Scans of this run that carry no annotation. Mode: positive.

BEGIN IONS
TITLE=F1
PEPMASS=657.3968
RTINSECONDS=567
255.196 100
283.191 86
237.186 56
311.186 49
209.191 46
265.180 34
247.170 21
293.175 20
256.199 16
284.194 16
329.196 15
275.164 10
238.188 9
312.189 8
210.194 7
219.174 7
266.183 6
191.181 4
229.158 4
248.173 4
201.164 4
251.165 4
294.177 3
257.154 3
97.102 2
301.200 2
111.117 2
83.086 2
END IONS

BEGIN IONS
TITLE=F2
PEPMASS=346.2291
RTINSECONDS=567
255.196 100
209.191 55
283.190 55
237.185 45
265.180 30
249.149 27
99.081 25
231.139 25
311.185 23
247.169 16
213.128 16
256.197 14
293.175 14
238.187 11
284.190 11
210.194 9
71.085 8
330.072 7
175.075 6
329.191 6
321.181 6
121.101 5
97.102 4
167.108 4
219.179 4
313.172 4
211.093 4
275.164 4
END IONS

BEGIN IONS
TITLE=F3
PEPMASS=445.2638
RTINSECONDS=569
403.209 100
385.234 50
404.212 26
421.218 15
287.125 14
386.237 10
325.214 10
405.216 6
422.223 3
409.296 2
387.241 2
326.213 2
305.134 2
288.129 2
427.309 1
391.283 1
404.264 1
406.214 1
END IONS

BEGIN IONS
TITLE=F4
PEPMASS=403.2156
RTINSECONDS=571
287.125 100
288.129 13
305.139 10
247.130 3
317.081 3
401.224 3
265.152 3
306.140 3
229.120 3
173.091 3
384.226 3
385.199 3
161.098 3
159.115 3
200.090 2
173.058 2
END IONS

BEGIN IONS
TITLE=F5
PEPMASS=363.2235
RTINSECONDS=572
185.134 100
247.131 83
229.123 60
265.141 22
186.136 17
187.075 16
248.136 15
230.128 11
161.062 8
201.130 8
143.084 8
99.080 8
175.077 8
149.061 7
219.139 6
157.104 6
217.125 5
265.190 5
81.072 5
170.111 4
334.105 4
177.051 4
131.083 4
361.238 4
173.132 4
199.110 4
119.085 3
304.097 3
END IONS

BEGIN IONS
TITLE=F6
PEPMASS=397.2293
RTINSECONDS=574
219.138 100
163.076 72
201.126 29
159.080 20
99.080 15
149.062 14
165.056 14
189.131 13
397.224 13
220.140 12
119.084 12
121.063 12
263.127 11
245.117 11
233.117 11
173.131 11
367.123 11
217.121 10
145.066 10
247.135 9
183.113 8
137.061 8
249.090 7
159.115 6
164.079 6
101.061 5
257.010 5
349.108 5
END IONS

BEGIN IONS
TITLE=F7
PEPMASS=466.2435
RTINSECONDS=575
199.016 100
389.187 22
201.014 20
135.116 16
267.077 16
177.164 11
200.018 11
391.184 8
269.077 5
390.188 5
189.162 4
255.077 4
121.100 4
349.107 4
367.121 3
239.046 3
149.133 3
368.122 3
109.102 3
268.084 3
213.034 3
257.074 2
350.114 2
171.022 2
107.087 2
241.060 2
191.180 2
214.068 2
END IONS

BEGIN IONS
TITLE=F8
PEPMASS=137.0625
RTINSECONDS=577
137.060 100
116.006 13
79.022 12
122.037 7
125.009 7
106.998 3
117.002 2
98.987 2
97.995 2
95.016 1
135.115 1
95.084 1
94.038 1
134.976 1
91.054 1
95.044 1
114.996 1
123.993 1
96.078 1
119.074 1
120.045 1
80.872 1
117.935 1
128.014 1
83.051 1
102.868 1
106.919 1
107.047 1
END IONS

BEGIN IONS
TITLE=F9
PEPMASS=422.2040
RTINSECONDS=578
404.186 100
405.190 27
406.194 5
346.105 3
END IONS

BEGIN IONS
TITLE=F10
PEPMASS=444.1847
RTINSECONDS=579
367.149 100
391.286 38
368.158 30
109.100 27
403.209 24
409.289 21
442.196 20
179.111 14
235.019 14
221.150 13
410.298 12
249.185 12
355.182 11
123.118 11
251.201 11
233.192 11
301.230 11
81.072 11
425.293 11
302.075 10
301.073 10
321.123 10
137.058 10
216.999 10
392.292 9
427.305 9
209.076 9
385.242 9
END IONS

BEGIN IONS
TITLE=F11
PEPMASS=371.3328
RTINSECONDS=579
268.264 100
291.193 16
269.266 16
369.188 6
209.192 4
292.197 3
255.198 3
269.081 3
341.075 2
265.186 2
305.144 2
83.084 2
97.067 2
224.973 2
371.330 2
135.081 2
91.054 2
355.069 2
81.071 1
238.986 1
161.129 1
234.992 1
165.097 1
174.080 1
285.013 1
321.122 1
162.967 1
193.094 1
END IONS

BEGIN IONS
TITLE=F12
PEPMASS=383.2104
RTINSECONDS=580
305.151 100
383.205 44
306.154 20
293.210 7
365.194 4
321.205 4
183.025 4
307.158 3
294.215 2
157.064 2
337.200 2
351.178 2
305.077 2
161.062 2
300.227 2
381.258 1
368.209 1
221.023 1
END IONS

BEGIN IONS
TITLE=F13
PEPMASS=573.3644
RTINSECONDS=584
291.193 100
305.149 14
292.196 14
291.241 3
271.097 2
306.152 2
223.057 2
417.096 1
307.152 1
304.193 1
197.080 1
END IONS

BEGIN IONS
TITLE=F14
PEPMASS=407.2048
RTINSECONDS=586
199.016 100
201.015 25
389.187 15
249.183 8
135.116 8
200.018 6
227.046 6
391.185 5
390.195 5
191.180 5
389.269 5
121.101 4
163.148 4
250.186 4
267.072 3
189.164 3
241.065 3
95.088 3
177.167 3
107.084 3
205.007 2
123.117 2
190.164 2
171.139 2
136.118 2
229.045 2
179.108 2
149.130 2
END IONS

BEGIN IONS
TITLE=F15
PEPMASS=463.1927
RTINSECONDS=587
385.034 100
461.163 50
233.080 42
461.280 32
444.171 28
445.170 25
383.202 23
386.037 15
265.176 15
218.101 15
251.099 13
355.106 13
136.040 12
383.230 11
179.145 10
264.082 9
292.947 9
386.136 9
390.138 9
389.172 8
73.049 8
385.216 8
447.167 8
305.152 8
452.672 7
234.084 7
135.051 7
405.189 7
END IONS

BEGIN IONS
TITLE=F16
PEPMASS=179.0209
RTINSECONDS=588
101.003 100
119.049 23
163.038 9
177.057 7
102.998 5
162.974 3
91.053 3
179.018 3
161.061 2
84.959 2
139.962 2
92.059 2
134.957 2
149.024 2
176.968 2
126.021 1
121.061 1
163.079 1
125.008 1
137.061 1
80.037 1
100.116 1
155.977 1
155.937 1
116.005 1
146.003 1
END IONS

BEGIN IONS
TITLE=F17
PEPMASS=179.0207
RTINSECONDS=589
101.003 100
119.049 19
163.039 8
139.961 6
102.998 6
177.069 5
134.960 5
177.057 5
91.055 4
162.973 4
120.052 4
102.007 3
84.960 3
163.074 3
176.982 2
97.970 2
140.960 2
149.064 1
117.084 1
134.069 1
100.933 1
100.971 1
101.950 1
126.011 1
107.945 1
135.040 1
158.975 1
END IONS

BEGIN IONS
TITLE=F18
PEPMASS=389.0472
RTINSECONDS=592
230.958 100
387.245 64
214.992 50
79.020 37
248.969 35
193.046 32
123.115 32
279.157 31
149.030 31
133.085 29
339.129 28
369.276 28
309.195 26
199.019 26
314.177 25
268.221 23
232.996 22
367.042 22
203.034 21
327.007 21
289.081 21
177.160 20
300.174 19
105.073 19
134.977 19
205.139 19
280.161 19
347.301 19
END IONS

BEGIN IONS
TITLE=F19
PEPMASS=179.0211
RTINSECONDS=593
101.003 100
119.048 14
163.037 8
91.055 4
84.958 4
177.055 4
139.965 3
141.957 2
102.996 2
126.017 2
102.008 2
156.032 2
147.002 2
134.956 2
163.104 1
120.052 1
158.959 1
162.975 1
165.070 1
167.104 1
125.009 1
96.043 1
100.076 1
121.038 1
79.060 1
76.011 1
140.997 1
159.038 1
END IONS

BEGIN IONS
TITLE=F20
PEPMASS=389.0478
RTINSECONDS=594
339.120 100
249.195 49
149.022 47
203.178 39
230.966 29
248.932 27
387.241 26
250.959 25
234.995 25
350.133 24
232.120 23
235.070 23
135.116 22
93.072 21
107.090 21
153.091 21
371.137 20
235.284 20
71.082 19
266.996 19
329.177 19
115.958 19
280.264 19
241.981 18
264.169 18
349.052 18
233.028 17
125.104 17
END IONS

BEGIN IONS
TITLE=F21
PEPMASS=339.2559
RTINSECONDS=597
337.234 100
337.083 18
265.141 3
END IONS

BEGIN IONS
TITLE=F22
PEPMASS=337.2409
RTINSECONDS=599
335.183 100
197.975 30
179.963 12
257.976 9
335.220 7
215.993 6
257.150 5
199.012 5
211.147 5
333.659 5
259.169 4
END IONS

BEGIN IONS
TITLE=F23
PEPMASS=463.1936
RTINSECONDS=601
265.176 100
461.288 62
220.993 33
244.166 31
END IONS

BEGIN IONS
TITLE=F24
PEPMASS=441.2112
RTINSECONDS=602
199.016 100
423.189 29
201.013 27
337.119 24
405.182 21
139.112 13
386.158 11
424.193 11
225.184 10
339.117 10
425.191 10
200.019 10
319.105 9
222.187 9
171.019 8
301.070 8
387.171 8
352.153 7
155.107 6
406.186 6
127.113 6
407.177 5
165.024 4
253.064 3
202.017 3
309.123 3
151.112 3
383.220 3
END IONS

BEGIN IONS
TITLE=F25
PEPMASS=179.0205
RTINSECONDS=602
101.003 100
119.049 18
163.038 7
91.053 7
162.972 5
177.073 4
177.054 4
102.999 3
101.951 3
120.050 2
159.039 2
107.084 2
134.959 2
146.999 2
139.966 2
149.022 2
84.968 2
102.003 2
75.064 1
121.066 1
138.001 1
135.023 1
159.065 1
118.028 1
107.005 1
125.007 1
177.096 1
140.057 1
END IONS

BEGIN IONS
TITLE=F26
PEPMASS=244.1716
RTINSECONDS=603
244.168 100
242.284 17
168.919 12
186.926 10
162.972 6
180.983 4
178.998 4
164.972 4
124.089 4
160.989 4
166.920 3
121.067 3
101.000 3
119.088 2
215.027 2
242.243 2
242.061 2
136.932 2
169.986 2
192.003 2
100.084 2
213.121 2
161.997 2
85.065 2
95.087 2
201.197 2
226.174 2
216.100 2
END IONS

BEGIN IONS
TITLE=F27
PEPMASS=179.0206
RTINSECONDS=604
101.003 100
119.049 18
177.056 8
91.053 7
163.040 7
102.998 6
120.054 4
139.969 3
163.074 3
162.974 3
147.081 2
160.044 2
140.958 2
157.975 2
135.118 1
143.046 1
119.949 1
146.012 1
70.941 1
145.031 1
84.959 1
146.962 1
158.962 1
63.095 1
101.947 1
121.027 1
141.954 1
145.062 1
END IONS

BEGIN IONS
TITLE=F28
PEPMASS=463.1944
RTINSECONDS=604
461.285 100
463.188 35
244.166 16
327.184 5
349.148 4
309.182 4
387.191 3
177.168 3
271.085 2
357.054 2
411.110 2
401.221 2
325.159 2
403.230 2
257.083 2
105.014 2
223.062 2
90.033 2
423.150 2
119.086 2
127.078 2
385.227 2
156.140 2
146.089 2
423.177 2
221.001 2
384.099 2
461.221 2
END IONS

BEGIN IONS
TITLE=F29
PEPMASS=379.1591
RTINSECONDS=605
186.066 100
187.069 15
248.066 6
173.057 4
326.101 3
216.077 3
185.132 2
204.078 2
215.067 2
171.040 2
END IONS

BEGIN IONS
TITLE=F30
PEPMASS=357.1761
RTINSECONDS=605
165.091 100
194.094 77
163.075 45
193.086 42
191.106 30
165.055 14
166.095 11
195.097 10
164.081 8
162.068 7
150.068 6
107.048 5
192.112 4
135.080 4
219.101 4
138.068 3
133.065 3
103.054 2
151.073 2
187.078 2
105.069 2
166.058 1
179.071 1
139.076 1
298.120 1
END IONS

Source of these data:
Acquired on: Maxis II HD Bruker q-TOF
Material: NIH natural products library plate 15
Method: filtering window 5 Da
Project: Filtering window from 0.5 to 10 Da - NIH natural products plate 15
